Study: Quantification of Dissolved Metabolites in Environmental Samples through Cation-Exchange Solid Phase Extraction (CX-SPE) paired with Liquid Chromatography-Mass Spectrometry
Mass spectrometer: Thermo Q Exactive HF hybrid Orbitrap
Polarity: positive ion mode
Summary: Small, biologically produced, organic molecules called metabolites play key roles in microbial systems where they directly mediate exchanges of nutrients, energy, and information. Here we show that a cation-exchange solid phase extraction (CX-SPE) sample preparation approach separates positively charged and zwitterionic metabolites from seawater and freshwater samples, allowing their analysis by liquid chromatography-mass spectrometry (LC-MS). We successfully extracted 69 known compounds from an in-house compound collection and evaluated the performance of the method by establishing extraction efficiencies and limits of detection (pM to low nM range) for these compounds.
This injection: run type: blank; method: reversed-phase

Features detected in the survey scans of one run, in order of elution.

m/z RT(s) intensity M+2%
153.033 68 1.2e5 -
246.936 68 9.9e4 -
416.920 69 1.4e5 -
515.892 69 1.0e5 -
194.118 69 1.0e5 -
157.488 69 1.9e5 -
96.045 69 1.7e5 -
187.993 69 1.7e5 -
271.973 69 1.7e5 -
119.683 69 1.4e5 -
260.465 69 1.3e5 -
106.008 69 1.3e5 -
139.988 69 1.3e5 -
120.366 69 1.2e5 -
226.084 69 1.2e5 -
231.045 69 1.1e5 -
347.435 69 9.8e4 -
181.026 69 2.3e5 -
294.448 69 1.5e5 -
209.994 69 1.5e5 -
341.938 69 1.4e5 -
553.887 69 1.4e5 -
191.050 69 2.0e5 -
275.967 69 1.5e5 -
349.073 69 1.5e5 -
388.913 69 1.5e5 -
283.951 69 1.4e5 -
177.010 69 1.3e5 -
267.509 69 1.2e5 -
273.127 70 1.9e5 -
186.978 70 1.2e5 -
171.063 70 5.9e5 -
149.081 70 1.6e5 -
195.045 70 1.2e5 -
202.948 70 1.1e5 -
321.078 70 2.4e5 -
355.474 70 2.1e5 -
308.446 70 1.8e5 -
200.973 70 1.8e5 -
188.564 70 1.7e5 -
265.008 70 1.5e5 -
256.001 70 1.3e5 -
175.030 70 1.2e5 -
191.013 70 1.0e5 -
175.050 71 1.4e5 -
136.022 71 1.2e5 -
164.030 71 1.3e5 -
172.977 71 1.3e5 -
143.920 71 1.1e5 -
215.994 71 9.6e4 -
163.003 71 5.5e5 -
182.136 71 2.6e5 -
238.144 71 2.2e5 -
325.080 71 1.9e5 -
333.062 71 1.3e5 -
197.500 71 1.2e5 -
103.011 71 1.2e5 -
314.962 71 1.0e5 -
202.029 72 1.3e5 -
136.524 72 1.1e5 -
204.967 72 1.1e5 -
218.529 72 1.5e5 -
121.030 72 1.3e5 -
214.029 72 1.3e5 -
528.889 72 1.2e5 -
216.094 72 3.0e5 -
187.094 72 2.1e5 -
263.654 72 1.3e5 -
163.133 72 1.2e5 -
262.029 72 1.2e5 -
296.938 72 1.2e5 -
165.112 72 1.7e5 -
177.010 72 1.6e5 -
97.029 72 1.5e5 -
158.521 72 1.5e5 -
260.151 72 1.3e5 -
202.066 72 9.9e4 -
101.060 73 5.8e5 -
207.045 73 2.8e5 -
235.040 73 2.2e5 -
490.921 73 2.2e5 -
558.408 73 1.5e5 -
135.946 73 1.1e5 -
201.074 73 1.0e5 -
436.044 73 9.9e4 -
157.084 73 4.7e5 -
400.272 73 1.4e5 -
179.050 73 1.3e5 -
110.522 73 1.2e5 -
388.925 73 1.0e5 -
112.076 73 9.6e4 -
205.065 73 3.6e5 -
272.956 73 1.2e5 -
269.657 74 1.3e5 -
109.102 74 1.3e5 -
232.120 74 9.9e4 -
150.092 74 1.7e5 -
285.970 74 1.5e5 -
165.046 74 1.3e5 -
195.994 74 1.2e5 -
156.991 74 1.2e5 -
119.955 74 1.1e5 -
124.087 74 9.8e4 -
113.006 74 1.1e5 -
505.886 75 1.3e5 -
464.922 75 1.1e5 -
167.025 75 9.7e4 -
99.004 75 2.0e5 -
126.998 75 1.6e5 -
129.053 75 1.1e5 -
120.010 75 9.9e4 -
163.003 76 4.6e5 -
177.011 76 1.6e5 -
394.269 76 9.9e4 -
110.522 76 9.7e4 -
271.972 76 1.8e5 -
138.091 76 1.5e5 -
141.091 76 1.3e5 -
273.996 76 1.2e5 -
239.951 76 1.2e5 -
275.938 76 1.1e5 -
264.991 76 1.0e5 -
165.034 76 1.0e5 -
175.018 76 1.7e5 -
106.008 76 1.2e5 -
167.049 76 1.1e5 -
260.465 76 1.0e5 -
303.454 76 1.5e5 -
332.055 76 1.5e5 -
233.060 76 1.4e5 -
159.964 76 1.1e5 -
252.960 77 2.6e5 -
300.969 77 1.9e5 -
273.904 77 9.7e4 -
144.037 77 5.3e5 -
183.000 77 2.3e5 -
127.076 77 1.9e5 -
298.971 77 1.9e5 -
357.944 77 1.8e5 -
136.062 77 1.2e5 -
424.902 77 1.2e5 -
215.050 77 1.1e5 -
232.978 77 1.1e5 -
147.990 77 1.0e5 -
342.443 77 1.0e5 -
107.050 77 3.1e5 -
199.997 77 2.0e5 -
139.988 77 1.4e5 -
196.048 77 1.3e5 -
283.951 77 1.1e5 -
217.089 78 3.8e5 -
183.099 78 2.3e5 -
279.910 78 1.6e5 -
187.993 78 1.5e5 -
275.901 78 1.3e5 -
310.087 78 1.2e5 -
125.096 78 4.1e5 -
135.044 78 3.2e5 -
235.076 78 2.0e5 -
155.107 78 1.9e5 -
347.940 78 1.7e5 -
107.086 78 1.5e5 -
231.081 78 4.9e5 -
259.076 78 2.0e5 -
99.045 78 1.9e5 -
197.500 78 1.5e5 -
208.982 78 1.4e5 -
300.939 79 2.5e5 -
206.474 79 2.3e5 -
156.987 79 2.0e5 -
203.086 79 1.5e5 -
195.994 79 1.1e5 -
277.105 79 1.9e5 -
212.964 79 1.7e5 -
310.434 79 1.2e5 -
139.052 79 3.0e5 -
250.461 79 2.5e5 -
235.659 79 1.4e5 -
200.050 79 1.2e5 -
370.915 79 1.0e5 -
179.991 80 2.8e5 -
133.086 80 1.8e5 -
341.937 80 1.4e5 -
209.139 80 1.2e5 -
191.013 80 1.1e5 -
174.993 80 1.1e5 -
222.527 80 3.3e5 -
99.081 80 2.1e5 -
277.087 80 1.9e5 -
231.120 80 1.9e5 -
532.902 80 1.8e5 -
323.102 80 1.5e5 -
257.934 80 1.5e5 -
110.522 80 1.4e5 -
109.102 80 1.0e5 -
240.045 80 3.2e5 -
111.044 80 2.3e5 -
156.986 80 1.7e5 -
212.050 80 1.4e5 -
235.118 80 1.4e5 -
